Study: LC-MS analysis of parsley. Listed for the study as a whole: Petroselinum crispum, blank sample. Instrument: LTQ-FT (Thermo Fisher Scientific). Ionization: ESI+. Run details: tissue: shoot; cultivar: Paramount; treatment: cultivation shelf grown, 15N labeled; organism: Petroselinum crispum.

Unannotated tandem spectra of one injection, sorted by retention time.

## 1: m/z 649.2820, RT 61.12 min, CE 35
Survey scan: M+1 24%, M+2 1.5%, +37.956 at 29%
MAJOR [>30%]: 617.1964
MODERATE [5-30%]: 525.2715 605.3360 631.3564

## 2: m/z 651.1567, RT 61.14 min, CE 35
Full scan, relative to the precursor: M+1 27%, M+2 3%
MAJOR [>30%]: 271.1505 519.1414
MODERATE [5-30%]: 433.1705 565.1845 618.2880

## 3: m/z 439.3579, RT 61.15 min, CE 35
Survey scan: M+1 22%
MAJOR [>30%]: 191.0889 203.2216 393.4442
MODERATE [5-30%]: 201.1667 205.2468 217.2486 231.1054 245.2502 247.2468 249.1278 421.3093
MINOR [<5%]: 135.0872 189.1664 261.3269 315.2622

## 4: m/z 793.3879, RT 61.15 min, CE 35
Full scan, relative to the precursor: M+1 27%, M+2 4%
MAJOR [>30%]: 307.3537 433.3185 451.3297 469.4525
MODERATE [5-30%]: 233.0557 261.2262 293.1490 295.0997 305.2206 325.3675 341.3123 349.3701 391.3996 397.3879 539.5421 599.4535 613.1519 632.0620 697.0547 707.5037 718.9775 742.9827 757.1837 767.2954 774.4907 775.4293
MINOR [<5%]: 263.2778 301.9786 317.3870 403.2441 511.5751 541.2516 617.4160 715.9256 760.3361 761.0683

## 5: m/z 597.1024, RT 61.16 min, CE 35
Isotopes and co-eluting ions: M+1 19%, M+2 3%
MAJOR [>30%]: 433.1989 553.0264 578.3705 579.4637
MODERATE [5-30%]: 299.2739 301.2059 302.1041 349.1490 367.1521 389.1146 415.8111 419.2783 425.7273 451.2921 481.5792 523.3224 525.2863 526.4217 553.6585 561.5400 564.9985 572.1431 580.7136 587.5705 588.5414
MINOR [<5%]: 417.1181 439.1715 539.6743 569.7365

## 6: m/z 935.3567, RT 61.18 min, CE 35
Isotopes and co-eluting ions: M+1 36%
MAJOR [>30%]: 271.1615 519.2278
MODERATE [5-30%]: 433.1724 669.4293 687.4102 917.2834

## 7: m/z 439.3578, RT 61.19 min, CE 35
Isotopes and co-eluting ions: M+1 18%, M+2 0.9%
MAJOR [>30%]: 191.1123
MODERATE [5-30%]: 189.0350 201.1445 203.1732 205.1493 217.2118 231.1983 245.2806 247.2043 249.2352 393.3678 421.2044
MINOR [<5%]: 133.1244

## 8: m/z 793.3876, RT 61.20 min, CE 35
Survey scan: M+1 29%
MAJOR [>30%]: 307.3656 415.3583 433.3826 451.3688 469.3699
MODERATE [5-30%]: 236.9694 251.0962 273.2686 287.1016 289.1807 295.2610 299.3610 305.2876 325.3234 337.3805 341.3000 349.3379 364.7720 365.3835 391.2554 403.7919 423.2832 504.6530 612.7975 617.4099 631.2507 657.4972 659.5206 728.9556 770.1931 774.9940 775.6845
MINOR [<5%]: 226.8629 267.2594 377.2679 761.5980

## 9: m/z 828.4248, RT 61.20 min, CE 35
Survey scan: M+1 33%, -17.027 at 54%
MAJOR [>30%]: 494.9643 809.6942 810.5953
MODERATE [5-30%]: 325.0751 367.3409 433.1929 469.3916 513.8760 519.1607 631.3163 644.6120 648.7040 694.4064 696.2335 712.5898 763.4946 780.3348 781.7614 784.5327

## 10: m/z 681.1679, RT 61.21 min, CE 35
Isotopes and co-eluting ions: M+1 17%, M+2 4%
MAJOR [>30%]: 301.1980 549.2120
MODERATE [5-30%]: 286.0891 463.0989 595.0798 663.2404
MINOR [<5%]: 649.3454 662.2346

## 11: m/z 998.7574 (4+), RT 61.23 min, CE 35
MAJOR [>30%]: 914.6437 1079.3035 1129.2759 1215.1639 1215.8892 1371.1306
MODERATE [5-30%]: 624.7457 781.0605 809.6506 810.4115 866.7483 867.4552 916.4171 917.1794 917.8906 948.1177 1078.4563 1080.3529 1081.7268 1149.8547 1186.0309 1186.8770 1214.5569 1230.4581 1248.5887 1249.4399 1265.2017 1371.8912
MINOR [<5%]: 731.2344 908.4996 915.4574 1130.2694 1148.7527 1232.3239 1250.5115 1461.5007

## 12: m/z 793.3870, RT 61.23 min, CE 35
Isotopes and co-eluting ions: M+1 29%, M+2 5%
MAJOR [>30%]: 415.3648 433.3553 451.3497 469.2390 775.2022
MODERATE [5-30%]: 299.1926 307.2940 317.3810 323.2604 325.1851 335.2586 341.3563 349.1914 361.2603 365.4458 387.1510 391.3513 403.4749 519.2435 611.3531 613.1630 631.4545 659.2822 669.3056 735.6659 749.2662 758.0552
MINOR [<5%]: 233.1213 309.3691 405.3797 538.9171 553.4587 595.3401 657.2949 734.3546

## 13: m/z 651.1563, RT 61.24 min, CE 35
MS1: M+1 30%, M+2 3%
MAJOR [>30%]: 271.0780 519.1724
MODERATE [5-30%]: 272.1490 520.1160 565.0889
MINOR [<5%]: 433.2067

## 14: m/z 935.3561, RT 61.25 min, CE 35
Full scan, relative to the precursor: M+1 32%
MAJOR [>30%]: 271.1198 519.1302
MODERATE [5-30%]: 433.1028 669.5132 687.3546 917.2567

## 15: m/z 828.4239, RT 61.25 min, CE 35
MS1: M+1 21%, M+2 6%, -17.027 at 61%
MAJOR [>30%]: 486.8956 524.6265 590.6418 648.9420 665.4393 792.9490 810.2244
MODERATE [5-30%]: 395.2336 433.0325 502.2243 536.2699 542.3463 601.0121 611.2826 651.2283 684.5688 737.3168 793.5678 796.5783 809.4187

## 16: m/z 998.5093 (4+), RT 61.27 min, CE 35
MAJOR [>30%]: 867.2050 914.4993 917.4937 1078.7365 1079.6255 1128.4913 1129.1733 1214.9156 1215.9283 1371.3171
MODERATE [5-30%]: 574.5052 749.2849 780.7402 781.3529 795.7035 809.8121 857.9720 866.1366 916.6871 1035.5548 1080.5627 1081.2747 1129.8154 1149.5791 1185.9471 1186.7104 1214.0635 1230.7412 1231.5986 1247.9858 1248.8672 1249.6580 1250.5381 1265.1326 1265.7646 1370.4242

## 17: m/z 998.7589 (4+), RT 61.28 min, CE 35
MAJOR [>30%]: 914.8193 917.2059 1078.9127 1079.7096 1128.8551 1129.5446 1186.7784 1214.9386 1215.8037 1249.5557 1371.5055
MODERATE [5-30%]: 713.5492 749.1321 772.6967 781.1782 799.5383 810.0992 866.9596 867.6945 914.2092 915.9885 918.0735 928.2069 948.1895 1035.4945 1080.6179 1081.4358 1130.3296 1186.0256 1187.6604 1231.7074 1248.6306 1250.5165 1265.5068 1370.6957 1372.3616

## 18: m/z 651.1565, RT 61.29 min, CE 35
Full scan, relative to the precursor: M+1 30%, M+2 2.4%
MAJOR [>30%]: 271.0679 272.1247 519.1602 520.1400
MODERATE [5-30%]: 565.0812 619.4029
MINOR [<5%]: 433.2307

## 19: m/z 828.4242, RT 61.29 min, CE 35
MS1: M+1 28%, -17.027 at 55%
MAJOR [>30%]: 469.3801 495.1730 609.3962 615.6559 631.2758 648.4733 652.2521 678.4459 694.3229 731.9668 736.9774 746.1608 767.8781 802.4813 809.8283
MODERATE [5-30%]: 272.3417 305.2265 374.4276 520.6371 620.3926 661.3006 684.3857 718.8666 771.7426 791.8209 803.5172

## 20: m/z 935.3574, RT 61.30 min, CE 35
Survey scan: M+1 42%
MAJOR [>30%]: 271.1398 519.2147
MODERATE [5-30%]: 669.3771 687.3644 917.0950

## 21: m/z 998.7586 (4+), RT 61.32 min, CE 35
MAJOR [>30%]: 914.4984 915.2216 917.1172 1078.9453 1079.8076 1129.0723 1129.9293 1214.6373 1215.4518 1371.1577
MODERATE [5-30%]: 574.9470 624.9578 730.6066 731.4944 749.2187 781.6189 801.3628 810.2028 866.7377 867.5511 918.1188 947.9121 1035.5387 1081.2532 1128.2979 1130.9039 1149.5479 1185.4170 1186.1689 1216.4655 1231.4376 1248.6035 1249.5886 1250.5867 1265.5295 1372.0458

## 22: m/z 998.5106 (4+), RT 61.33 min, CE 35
MAJOR [>30%]: 866.7378 914.4204 916.8506 1078.5278 1079.4705 1128.8357 1215.3402 1371.3221
MODERATE [5-30%]: 575.4358 623.9293 748.8328 749.5201 781.0385 809.6594 810.9613 867.4862 915.0204 915.8375 917.7670 947.7665 1080.5095 1129.7064 1130.5398 1148.7988 1149.9741 1169.1251 1185.0740 1186.0916 1186.9465 1213.9900 1214.6749 1230.5005 1248.3026 1249.6101 1370.6300 1371.9528

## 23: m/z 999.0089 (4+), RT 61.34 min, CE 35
MAJOR [>30%]: 914.8798 917.2798 1079.3853 1080.3809 1129.3896 1215.2859 1371.7797
MODERATE [5-30%]: 625.1230 731.2643 781.5454 810.0758 867.2186 868.0079 916.1321 918.0435 948.0256 1081.7396 1130.2371 1131.0464 1186.1448 1186.8816 1216.1353 1216.9425 1231.5554 1248.5883 1249.5825 1250.5359
MINOR [<5%]: 749.3951 810.8163 1265.8210

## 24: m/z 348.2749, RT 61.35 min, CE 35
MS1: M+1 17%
MAJOR [>30%]: 155.0356 172.9351 295.0815 313.1015
MODERATE [5-30%]: 212.8982 330.3253
MINOR [<5%]: 312.2719

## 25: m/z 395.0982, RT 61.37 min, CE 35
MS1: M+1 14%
MAJOR [>30%]: 146.9054
MODERATE [5-30%]: 118.9554 164.9983 167.1315 291.2154 377.1902

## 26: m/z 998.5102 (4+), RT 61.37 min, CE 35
MAJOR [>30%]: 914.4607 916.8325 1078.3997 1079.3402 1128.4006 1129.4031 1215.2013 1371.1179
MODERATE [5-30%]: 501.3216 625.2405 685.4847 781.4307 809.7428 810.5104 866.8412 867.5800 917.6875 982.4723 1081.1620 1130.5017 1131.4666 1148.5576 1185.1840 1185.9417 1186.7804 1214.1544 1216.1929 1229.2352 1231.6509 1248.7502 1249.7207 1370.0779 1371.9159
MINOR [<5%]: 801.1708 949.7119 1035.5525

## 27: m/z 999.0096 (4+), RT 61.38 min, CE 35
MAJOR [>30%]: 914.9615 916.8339 917.7068 1078.9341 1079.8059 1129.8031 1186.3983 1215.4486 1216.4106 1371.6854
MODERATE [5-30%]: 625.2803 731.2263 780.6332 781.3027 782.0240 809.8500 810.5529 867.1685 868.0055 914.2577 948.0934 1034.8925 1080.9810 1081.8608 1128.4633 1129.1152 1130.8596 1149.6323 1187.2570 1231.5293 1248.6470 1249.5361 1250.6327 1265.5583 1370.8458 1373.1696

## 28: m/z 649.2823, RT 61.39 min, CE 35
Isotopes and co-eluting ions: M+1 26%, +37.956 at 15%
MAJOR [>30%]: 617.4101
MODERATE [5-30%]: 495.2543 525.2314 616.8022 631.4178

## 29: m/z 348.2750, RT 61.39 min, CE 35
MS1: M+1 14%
MAJOR [>30%]: 172.9328 295.2166 313.0962
MODERATE [5-30%]: 155.0276 213.0510 330.1886

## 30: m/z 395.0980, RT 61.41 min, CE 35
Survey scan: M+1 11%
MAJOR [>30%]: 146.9260
MODERATE [5-30%]: 291.1876 377.2259
MINOR [<5%]: 167.1052

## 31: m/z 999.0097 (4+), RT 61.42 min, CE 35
MAJOR [>30%]: 914.8733 917.5905 1079.4614 1080.2739 1129.0581 1129.6725 1130.3534 1186.9963 1215.8191 1372.2190
MODERATE [5-30%]: 625.3152 674.3361 749.3373 780.5913 781.5339 810.5194 867.1329 867.9280 916.7113 948.0513 1035.2990 1078.4968 1081.0695 1081.8369 1131.1399 1185.8860 1214.8374 1230.4578 1231.4664 1232.4476 1248.4142 1249.5504 1250.6921 1265.4952 1370.6093 1371.4205

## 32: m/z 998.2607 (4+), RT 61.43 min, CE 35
MAJOR [>30%]: 914.0701 916.6361 917.3029 1078.3113 1079.0398 1128.3137 1129.5605 1185.4866 1214.9519 1249.3999
MODERATE [5-30%]: 731.1642 749.4665 780.6735 781.4656 809.7362 834.1942 866.5508 914.8315 917.9740 947.6625 979.4949 1079.7451 1080.5190 1081.5724 1082.3977 1128.9519 1149.3041 1186.4302 1214.1929 1230.4729 1231.4861 1263.8933 1264.5974 1265.4362 1370.7273 1641.0153

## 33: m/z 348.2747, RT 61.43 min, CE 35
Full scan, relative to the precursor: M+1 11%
MAJOR [>30%]: 155.0043 172.9586 295.2440 312.9827
MODERATE [5-30%]: 213.0550 329.7599 331.1601

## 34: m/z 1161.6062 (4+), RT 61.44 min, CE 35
MAJOR [>30%]: 937.1672 973.3942 1348.7542 1349.4611 1385.1429 1435.0588
MODERATE [5-30%]: 770.8564 771.5211 780.6544 827.7096 830.2788 836.1761 837.0479 886.6758 887.4734 888.2102 916.1992 922.8782 928.3054 936.4103 972.5488 974.0764 1056.0459 1348.0879 1350.4274 1384.1692 1385.9366 1433.8063 1435.9371 1484.8444 1485.5961 1541.8131 1542.6277 1598.7305 1627.3561 1691.8912

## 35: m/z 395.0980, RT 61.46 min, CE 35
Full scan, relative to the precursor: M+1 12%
MAJOR [>30%]: 147.0005
MODERATE [5-30%]: 291.1530 377.2348
MINOR [<5%]: 165.0012

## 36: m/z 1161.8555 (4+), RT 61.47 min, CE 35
MAJOR [>30%]: 937.3269 972.6530 973.5568 1349.1154 1350.0325 1385.0492 1435.0524 1435.8285 1485.8772
MODERATE [5-30%]: 695.3085 723.2886 770.9182 779.8724 780.5881 828.0839 829.8833 836.0699 837.2152 877.8607 879.8914 886.3218 887.1338 915.9451 936.5443 949.3934 1348.2976 1373.3290 1385.7784 1386.3901 1484.2975 1485.1516 1486.4943 1542.0291 1543.0504 1627.5955 1692.1102

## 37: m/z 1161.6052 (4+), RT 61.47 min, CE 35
MAJOR [>30%]: 887.0693 937.1584 972.7382 1348.9502 1349.9357 1385.4288 1435.4281
MODERATE [5-30%]: 722.9028 779.8225 780.6064 836.1896 836.8076 837.5148 878.3710 885.9344 887.8405 922.2194 936.3102 971.7050 973.3842 1150.0076 1347.8921 1384.4664 1386.5179 1434.1459 1434.8110 1485.3010 1542.0599 1542.8447 1626.8859
MINOR [<5%]: 829.3237 859.0328 915.8358 1484.3949 1627.6852

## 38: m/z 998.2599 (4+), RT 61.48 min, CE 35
MAJOR [>30%]: 914.2260 916.7172 1078.5082 1079.1709 1128.4719 1129.3684 1213.9556 1214.7433 1370.1659 1371.0577
MODERATE [5-30%]: 685.4277 742.4935 781.1797 781.8552 810.2974 817.2797 866.0908 914.9102 917.4401 947.3896 1019.6132 1035.7422 1077.4067 1079.9535 1080.9519 1084.5560 1142.2903 1185.4609 1186.3083 1215.5247 1248.3168 1249.6006 1265.0847 1309.2618 1372.1158 1619.0237

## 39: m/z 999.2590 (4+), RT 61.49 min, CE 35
MAJOR [>30%]: 810.3773 867.2058 915.0215 917.2224 918.1182 1079.0361 1079.6643 1080.3120 1129.3796 1130.2683 1186.7449 1215.4772 1216.3118 1249.5304 1371.6334
MODERATE [5-30%]: 731.2559 749.3707 781.1794 781.9537 801.7266 868.0645 914.4030 915.7695 1035.6526 1081.6975 1131.2711 1149.9913 1186.1445 1187.5234 1231.5747 1232.4797 1248.3112 1250.6332 1265.6025 1266.4707 1372.3992

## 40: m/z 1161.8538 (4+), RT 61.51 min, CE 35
MAJOR [>30%]: 936.8186 972.7661 973.5409 1349.0662 1349.9047 1385.0927 1435.0833
MODERATE [5-30%]: 723.0352 779.6462 780.6697 837.1816 838.0052 878.3413 880.3949 886.6588 887.5811 915.8381 923.2635 937.4550 1385.9315 1435.8668 1484.9327 1485.8126 1541.6893 1542.7184 1599.4039 1627.6417
MINOR [<5%]: 815.4106 823.1880 836.3085 928.6537 963.8486 1373.1962 1384.1661 1436.6667 1692.1832
